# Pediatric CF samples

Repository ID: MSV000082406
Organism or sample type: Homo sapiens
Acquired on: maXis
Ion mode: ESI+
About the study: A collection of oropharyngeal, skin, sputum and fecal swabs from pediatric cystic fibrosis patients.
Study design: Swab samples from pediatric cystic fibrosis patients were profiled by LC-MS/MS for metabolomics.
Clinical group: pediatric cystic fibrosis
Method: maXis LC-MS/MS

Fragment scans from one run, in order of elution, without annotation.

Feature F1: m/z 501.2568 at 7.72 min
215.0426 = 20
269.0580 = 3
289.0790 = 4
297.0484 = 3
315.0590 = 5
327.1293 = 4
345.1438 = 4
371.1219 = 13
372.1262 = 4
385.1720 = 4
389.1299 = 9
399.1891 = 16
401.2101 = 9
427.1939 = 10
443.3337 = 5
445.1960 = 25
485.3520 = 6
501.2563 = 100

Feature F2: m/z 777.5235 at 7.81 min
355.2800 = 87
356.2834 = 21
445.2306 = 100
446.2335 = 20

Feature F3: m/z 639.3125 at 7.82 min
325.1969 = 100
326.1997 = 23
337.1028 = 64
338.1088 = 13
637.4163 = 4

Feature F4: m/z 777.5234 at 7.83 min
355.2805 = 87
356.2838 = 20
389.1700 = 3
445.2303 = 100
446.2339 = 18

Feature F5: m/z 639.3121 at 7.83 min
325.1964 = 100
326.1982 = 14
337.1027 = 70
338.1073 = 13

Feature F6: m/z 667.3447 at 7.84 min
325.1967 = 70
326.2003 = 10
355.2805 = 28
356.2812 = 4
365.1352 = 100
366.1359 = 21
395.3712 = 3
663.4682 = 19
664.4657 = 63
665.4645 = 16

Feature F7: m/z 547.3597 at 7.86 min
164.9239 = 6
247.1713 = 5
251.0741 = 9
261.1058 = 9
329.2045 = 6
337.1036 = 21
337.1955 = 5
345.2444 = 5
371.3214 = 6
469.3699 = 5
487.3596 = 11
488.3535 = 6
503.3185 = 9
544.6443 = 7
545.2981 = 6
545.3937 = 85
545.4929 = 5
547.3600 = 100

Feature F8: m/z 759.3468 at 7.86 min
133.0855 = 3
184.0725 = 19
221.1353 = 3
389.1674 = 5
445.2305 = 100
446.2362 = 26

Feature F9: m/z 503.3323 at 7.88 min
107.0867 = 6
177.0317 = 5
207.0616 = 6
226.1655 = 5
262.1102 = 5
269.1400 = 4
275.1123 = 5
282.0770 = 5
305.0959 = 5
319.1487 = 4
337.2044 = 4
381.3448 = 5
399.1875 = 5
443.3314 = 13
485.3351 = 5
501.3424 = 93
501.3707 = 100
503.3355 = 63

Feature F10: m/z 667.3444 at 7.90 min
269.1379 = 3
311.2510 = 11
325.1956 = 62
326.2008 = 19
327.2038 = 3
355.2808 = 24
356.2793 = 5
365.1349 = 100
366.1411 = 21
367.1414 = 4
663.4621 = 13
664.4686 = 57
665.4054 = 4
665.4658 = 25

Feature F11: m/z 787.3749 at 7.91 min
184.0726 = 28
185.0743 = 4
355.2784 = 4
389.1675 = 5
445.2303 = 100
446.2342 = 17
447.2364 = 6

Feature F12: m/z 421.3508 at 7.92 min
106.9892 = 3
133.0850 = 4
134.9832 = 27
152.9939 = 93
162.9787 = 55
163.9829 = 3
180.9891 = 100
198.9999 = 17
237.0506 = 4

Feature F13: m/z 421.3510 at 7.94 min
89.0592 = 5
90.0670 = 3
97.0796 = 3
106.9884 = 3
116.1080 = 3
134.9837 = 42
152.9939 = 100
161.0316 = 4
162.9791 = 51
171.0066 = 4
171.1089 = 3
180.9888 = 87
190.9601 = 5
192.1366 = 3
239.1670 = 3
278.2224 = 4
313.0490 = 3

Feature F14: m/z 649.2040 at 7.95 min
149.0590 = 16
163.0752 = 3
337.1039 = 100
338.1109 = 16
365.1333 = 9
527.1679 = 12
647.4188 = 14
649.2045 = 51

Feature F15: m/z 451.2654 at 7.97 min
89.0633 = 7
91.0552 = 5
96.0894 = 4
96.9232 = 5
103.0399 = 5
105.0701 = 5
131.0888 = 5
133.0848 = 6
165.1585 = 4
180.0793 = 6
193.2025 = 5
233.1514 = 5
253.1323 = 4
275.1812 = 5
321.1344 = 5
345.2297 = 4
395.2067 = 11
451.2621 = 100

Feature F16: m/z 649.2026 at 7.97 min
105.0333 = 4
149.0594 = 22
163.0743 = 2
337.1033 = 62
338.1046 = 11
355.2799 = 4
365.1342 = 5
527.1687 = 5
528.1695 = 3
647.4039 = 3
647.4577 = 2
649.2037 = 100

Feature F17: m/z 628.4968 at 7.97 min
105.0322 = 26
133.0854 = 21
149.0591 = 33
177.1119 = 15
261.1078 = 100
311.2569 = 36
312.2538 = 17
325.1975 = 97
337.1039 = 81
338.1060 = 17
381.3489 = 10
395.3657 = 22
409.1232 = 27
410.1303 = 23
427.3613 = 10
428.3602 = 13
507.1977 = 37
628.4988 = 9

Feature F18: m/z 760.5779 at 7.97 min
89.0612 = 5
133.0842 = 17
140.0377 = 4
149.0597 = 6
161.1134 = 4
177.1109 = 10
184.0731 = 100
185.0719 = 16
221.1348 = 10
309.1967 = 4
337.0921 = 6
337.1140 = 5
445.2315 = 42
445.2891 = 4
446.2292 = 14
451.2604 = 15
503.2936 = 4
577.5236 = 6

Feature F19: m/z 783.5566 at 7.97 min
184.0728 = 21
355.2801 = 100
356.2838 = 23
451.2656 = 23
452.2693 = 9

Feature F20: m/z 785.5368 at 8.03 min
184.0718 = 31
355.2804 = 8
445.2290 = 4
497.2701 = 100
498.2773 = 18
499.2769 = 7

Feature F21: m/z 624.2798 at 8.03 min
105.0338 = 9
133.0842 = 7
163.0743 = 100
164.0789 = 11
177.1110 = 4
289.2753 = 3
311.2534 = 27
312.2563 = 4
325.1971 = 14
337.1031 = 88
338.1068 = 20
355.2765 = 4
383.3638 = 3
393.3459 = 3
409.1242 = 3
411.3633 = 5
429.3721 = 5
621.4385 = 4

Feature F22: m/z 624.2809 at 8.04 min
105.0325 = 15
133.0879 = 4
163.0742 = 100
164.0778 = 9
311.2539 = 19
312.2538 = 4
325.1949 = 13
337.1018 = 69
338.1035 = 11
365.1313 = 4
411.3649 = 5
427.1725 = 3

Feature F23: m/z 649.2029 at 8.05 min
149.0586 = 7
163.0735 = 4
337.1031 = 100
338.1051 = 17
365.1393 = 7
649.2018 = 22

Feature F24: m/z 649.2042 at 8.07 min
337.1036 = 100
338.1075 = 12
365.1315 = 3
649.2012 = 13

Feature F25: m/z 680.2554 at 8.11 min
337.1036 = 78
338.1063 = 14
365.1344 = 100
366.1376 = 24
367.1381 = 4
677.4813 = 15
678.4822 = 9

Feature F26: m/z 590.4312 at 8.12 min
132.0894 = 4
163.0703 = 5
165.1678 = 6
187.1778 = 5
201.1666 = 4
297.2555 = 4
311.2797 = 4
319.2469 = 4
333.0278 = 4
351.1767 = 7
363.2227 = 7
390.2334 = 5
392.2115 = 4
409.3428 = 29
410.3440 = 4
411.3629 = 9
587.4058 = 4
590.4315 = 100

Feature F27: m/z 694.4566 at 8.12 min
131.0732 = 9
133.0852 = 20
169.0224 = 9
184.0729 = 100
184.1327 = 9
185.0762 = 16
206.0761 = 10
337.1076 = 26
355.2831 = 89
355.3437 = 9
356.3023 = 17
365.1322 = 20
407.1852 = 10
495.2233 = 9
578.3777 = 9
691.4590 = 19
692.4734 = 19
694.4628 = 11

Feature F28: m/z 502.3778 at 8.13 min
105.0296 = 2
119.0845 = 3
133.0980 = 3
151.1124 = 4
165.0859 = 2
177.1648 = 3
191.1004 = 2
207.0991 = 4
233.0853 = 2
273.1784 = 9
274.1753 = 3
310.1750 = 2
319.2120 = 2
397.1390 = 3
449.2311 = 2
499.3741 = 35
500.3772 = 20
502.3775 = 100

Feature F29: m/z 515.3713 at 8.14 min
105.0344 = 5
165.0812 = 5
251.1843 = 11
252.1901 = 7
267.1657 = 5
269.1956 = 12
285.1793 = 12
287.2043 = 12
303.1809 = 40
304.1802 = 8
305.2150 = 100
306.2169 = 34
307.2137 = 15
321.1982 = 9
322.1897 = 5
397.2706 = 5
513.3596 = 9
515.3649 = 47

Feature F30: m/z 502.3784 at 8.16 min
93.0683 = 2
119.0835 = 2
135.0812 = 2
149.1275 = 2
174.0643 = 3
187.1427 = 2
190.1266 = 2
233.0743 = 2
273.1739 = 2
276.2067 = 3
277.2128 = 2
339.9076 = 2
383.1779 = 2
383.2685 = 2
428.2805 = 2
499.3714 = 37
500.3776 = 23
502.3761 = 100

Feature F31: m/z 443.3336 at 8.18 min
95.0838 = 6
125.0613 = 6
125.0915 = 4
151.0739 = 21
157.1021 = 3
165.0549 = 5
168.9007 = 3
175.1619 = 3
179.0708 = 30
195.0629 = 6
197.0792 = 27
207.0644 = 9
225.0756 = 26
267.1747 = 3
315.0835 = 3
333.0989 = 4
441.3141 = 4
443.3304 = 100

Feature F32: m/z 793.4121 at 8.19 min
149.0656 = 3
149.1260 = 3
169.0262 = 3
184.0757 = 5
337.1023 = 7
365.1343 = 46
366.1395 = 10
367.1549 = 3
369.2993 = 7
370.2963 = 5
451.2633 = 100
451.3275 = 3
452.2678 = 31
453.2691 = 5
775.5250 = 5
790.4536 = 3

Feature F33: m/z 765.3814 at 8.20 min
184.0715 = 5
337.1021 = 32
338.1071 = 6
451.2639 = 100
452.2669 = 23

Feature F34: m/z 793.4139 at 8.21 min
119.0535 = 4
149.0578 = 4
184.0712 = 3
203.0500 = 3
225.1645 = 3
291.1992 = 5
365.1334 = 84
366.1407 = 8
369.3000 = 7
451.2661 = 100
452.2722 = 15
453.2748 = 10
477.2431 = 6
606.5512 = 4
675.3196 = 3
775.5446 = 4
776.5375 = 4
791.4663 = 3

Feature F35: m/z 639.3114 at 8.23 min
133.0869 = 3
177.1113 = 3
325.1971 = 89
325.2688 = 4
326.2026 = 20
327.2179 = 4
337.1027 = 100
338.1051 = 21
339.1013 = 3
373.2558 = 4
637.4244 = 29

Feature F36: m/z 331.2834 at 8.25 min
77.0370 = 3
84.0735 = 3
105.0329 = 75
105.0676 = 3
106.0346 = 11
111.0807 = 3
145.0957 = 3
149.0603 = 100
150.0612 = 10

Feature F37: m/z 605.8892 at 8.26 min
115.0750 = 10
117.0937 = 15
133.0837 = 26
149.0584 = 14
169.0364 = 11
195.0374 = 10
229.2163 = 13
261.1053 = 12
337.1076 = 22
338.1154 = 10
345.1282 = 11
365.1350 = 100
366.1393 = 36
433.1811 = 11
499.1868 = 11
575.8392 = 10
597.3970 = 25
603.4052 = 37

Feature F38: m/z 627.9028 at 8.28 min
125.1359 = 16
133.0844 = 71
177.1124 = 51
301.1016 = 18
325.1963 = 100
326.2036 = 44
327.1137 = 20
337.1033 = 29
393.3516 = 36
395.3664 = 32
411.3597 = 80
412.3655 = 19
413.3662 = 16
429.3615 = 28
609.2750 = 17
611.4707 = 27
619.3956 = 19
619.9097 = 17

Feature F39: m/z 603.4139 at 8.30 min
117.0884 = 15
133.0854 = 34
163.0743 = 16
169.0303 = 25
177.1129 = 28
193.1577 = 17
229.2152 = 21
273.2490 = 18
337.1008 = 18
365.1348 = 100
565.2573 = 19
586.3932 = 40
594.9060 = 17
597.3719 = 30
597.8778 = 21
601.2015 = 17
601.3807 = 21
603.4137 = 31

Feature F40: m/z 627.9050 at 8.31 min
89.0611 = 26
117.0929 = 19
133.0862 = 78
177.1122 = 67
221.1371 = 34
285.2784 = 27
325.1960 = 100
326.1975 = 29
337.1050 = 40
393.3451 = 27
411.3555 = 38
429.3801 = 19
549.3115 = 19
611.4741 = 51
612.4654 = 21
612.4918 = 19
619.3910 = 27
619.8936 = 21

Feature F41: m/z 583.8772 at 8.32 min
111.1144 = 30
133.0864 = 100
177.1098 = 40
221.1402 = 27
281.1383 = 27
283.1754 = 31
309.0612 = 39
319.1194 = 30
327.0709 = 29
337.1031 = 78
371.2255 = 90
433.1755 = 26
439.2013 = 30
477.2094 = 27
489.3389 = 39
567.4456 = 67
568.4555 = 51
575.3812 = 29

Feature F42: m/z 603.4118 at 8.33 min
85.0997 = 16
87.0428 = 11
133.0862 = 17
175.1260 = 15
230.1024 = 15
261.1072 = 11
342.1832 = 15
349.2688 = 12
365.1327 = 100
366.1333 = 18
411.3736 = 17
479.2788 = 10
495.2159 = 12
511.2291 = 12
527.3001 = 24
597.3853 = 24
598.3792 = 16
603.4060 = 25

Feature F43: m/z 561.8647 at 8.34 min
133.0832 = 22
141.1639 = 20
177.1109 = 18
186.0749 = 23
261.1073 = 21
266.1613 = 23
283.2618 = 15
325.2012 = 38
350.3391 = 16
389.1568 = 19
398.3570 = 16
399.3615 = 21
445.3168 = 21
499.1981 = 23
550.8799 = 21
553.3729 = 16
559.3773 = 100
559.4168 = 49

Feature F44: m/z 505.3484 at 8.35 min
103.0362 = 3
105.0705 = 3
121.1066 = 5
149.1345 = 3
153.0184 = 2
157.0987 = 2
163.0727 = 3
223.0982 = 3
245.1225 = 3
247.0343 = 3
255.2220 = 2
270.2283 = 3
285.0660 = 3
337.1601 = 7
377.1908 = 4
502.3731 = 12
503.3347 = 5
505.3474 = 100

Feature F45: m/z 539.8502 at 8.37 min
125.0080 = 31
133.0842 = 100
135.1026 = 35
141.1656 = 30
161.1193 = 28
177.1094 = 99
197.2262 = 43
221.1415 = 39
239.1443 = 30
285.2851 = 31
327.1978 = 75
401.2930 = 30
445.3109 = 33
455.1632 = 31
523.4182 = 92
524.4216 = 53
531.3369 = 48
538.3116 = 34

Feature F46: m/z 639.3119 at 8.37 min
102.0718 = 4
149.1254 = 4
154.0835 = 4
164.9221 = 6
221.1288 = 5
305.1401 = 4
323.2479 = 4
325.1972 = 90
325.2665 = 4
326.2007 = 26
327.2117 = 4
337.1024 = 100
338.1021 = 17
365.1301 = 6
395.3629 = 8
411.3618 = 6
637.3762 = 7
637.4253 = 4

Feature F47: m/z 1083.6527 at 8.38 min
175.0796 = 8
193.1202 = 6
203.1523 = 7
209.0748 = 6
291.1333 = 7
453.8586 = 7
479.2456 = 10
491.3340 = 12
495.2425 = 7
566.8177 = 8
576.7903 = 6
593.3362 = 7
615.4145 = 7
667.3757 = 6
773.1918 = 7
780.3654 = 7
813.3959 = 7
1083.6497 = 100

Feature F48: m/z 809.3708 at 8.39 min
175.0773 = 3
184.0712 = 4
283.2560 = 3
331.6899 = 4
337.1017 = 19
338.1105 = 5
439.1923 = 5
495.2534 = 100
496.2577 = 31
497.2586 = 7
624.9210 = 3
629.5136 = 3
805.5583 = 3
806.5267 = 5
807.5740 = 5

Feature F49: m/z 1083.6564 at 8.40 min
247.1424 = 5
278.2117 = 6
471.7138 = 5
491.3350 = 7
492.9589 = 5
511.3439 = 5
522.8639 = 6
548.8993 = 6
554.7930 = 5
585.8106 = 6
615.4325 = 5
643.0759 = 6
649.2974 = 5
671.3563 = 6
745.3684 = 5
881.4037 = 5
1004.4645 = 5
1083.6647 = 100

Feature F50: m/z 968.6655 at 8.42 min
141.1656 = 10
177.1102 = 11
229.2157 = 10
257.0787 = 9
273.2468 = 9
379.2810 = 32
459.2685 = 10
495.2557 = 10
497.2696 = 46
503.2891 = 8
613.4077 = 12
615.4199 = 44
616.4200 = 17
631.4047 = 9
951.6389 = 100
952.6395 = 69
953.6463 = 21
965.5059 = 9

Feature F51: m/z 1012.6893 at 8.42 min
135.1047 = 9
141.1636 = 9
177.1112 = 22
218.1444 = 7
229.2222 = 8
230.2155 = 7
237.1542 = 7
273.2351 = 12
503.3199 = 8
547.3367 = 8
634.3391 = 7
635.3784 = 8
674.0175 = 7
816.9734 = 9
953.4700 = 7
995.6676 = 100
996.6688 = 34
997.6719 = 14

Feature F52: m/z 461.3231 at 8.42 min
107.0867 = 11
135.1201 = 7
138.1318 = 7
139.0786 = 6
142.0599 = 6
149.1301 = 11
159.1146 = 8
161.1335 = 9
173.0767 = 6
177.1571 = 6
183.1179 = 7
189.1620 = 7
207.0982 = 13
215.1450 = 6
243.2109 = 7
293.1426 = 8
301.2921 = 9
461.3189 = 100

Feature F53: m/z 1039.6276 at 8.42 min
101.0642 = 5
171.0968 = 6
334.2101 = 5
363.2939 = 7
383.2563 = 5
396.3731 = 5
397.2358 = 5
422.3537 = 5
489.2418 = 7
499.3711 = 5
517.3177 = 7
551.7647 = 5
601.3936 = 5
615.4330 = 9
705.3305 = 5
1035.5583 = 5
1037.6332 = 5
1039.6261 = 100

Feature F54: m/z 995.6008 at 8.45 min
145.0986 = 3
216.9193 = 3
232.1398 = 4
243.1563 = 5
398.2125 = 5
414.7176 = 3
426.1762 = 3
426.9147 = 3
459.4519 = 4
471.4552 = 5
483.3764 = 3
533.7825 = 3
551.6684 = 4
579.7727 = 4
692.0596 = 3
815.3924 = 3
991.6086 = 4
995.5999 = 100

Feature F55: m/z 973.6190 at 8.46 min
313.1653 = 4
370.1535 = 5
379.2795 = 7
411.3550 = 5
497.3633 = 6
499.3721 = 14
500.3695 = 5
533.3745 = 7
593.3477 = 4
615.4129 = 7
616.4219 = 4
745.4086 = 5
951.6225 = 6
952.6200 = 8
953.6376 = 9
954.6535 = 5
971.6065 = 5
973.6159 = 100

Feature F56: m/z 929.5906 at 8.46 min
229.2161 = 6
337.1019 = 6
337.1911 = 4
451.2604 = 5
476.4149 = 5
488.4642 = 7
499.3773 = 7
577.4143 = 5
585.2916 = 4
592.3826 = 5
908.6324 = 7
909.6148 = 7
910.6024 = 5
926.4305 = 5
927.4611 = 16
927.5721 = 7
927.6321 = 9
929.5854 = 100

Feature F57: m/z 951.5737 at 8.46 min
162.1166 = 3
187.0818 = 3
189.1659 = 3
271.1735 = 3
295.1112 = 3
339.1030 = 3
365.1247 = 3
440.0295 = 3
483.3784 = 3
487.8885 = 4
493.3024 = 4
497.3588 = 3
500.3784 = 3
579.2794 = 4
605.9792 = 3
609.3214 = 5
696.4023 = 3
951.5739 = 100

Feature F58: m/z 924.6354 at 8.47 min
907.6094 = 16
908.6166 = 9
909.6208 = 4
922.0098 = 100
923.0093 = 20

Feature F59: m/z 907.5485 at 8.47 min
125.0928 = 7
177.1116 = 6
277.2130 = 9
299.2940 = 6
343.3187 = 6
345.1428 = 5
371.2144 = 6
405.3920 = 5
411.3553 = 7
419.1815 = 6
567.3201 = 8
668.3269 = 5
772.9962 = 5
863.5710 = 6
903.5344 = 8
905.5812 = 8
905.7337 = 6
907.5425 = 100

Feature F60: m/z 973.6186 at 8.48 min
252.1665 = 3
274.2462 = 4
322.8390 = 3
349.2291 = 3
367.1095 = 2
381.0351 = 3
453.2678 = 3
499.3703 = 5
550.2783 = 3
616.4158 = 3
657.9524 = 3
856.4960 = 3
951.6467 = 4
952.6313 = 8
953.6443 = 7
954.6338 = 4
971.5780 = 3
973.6149 = 100
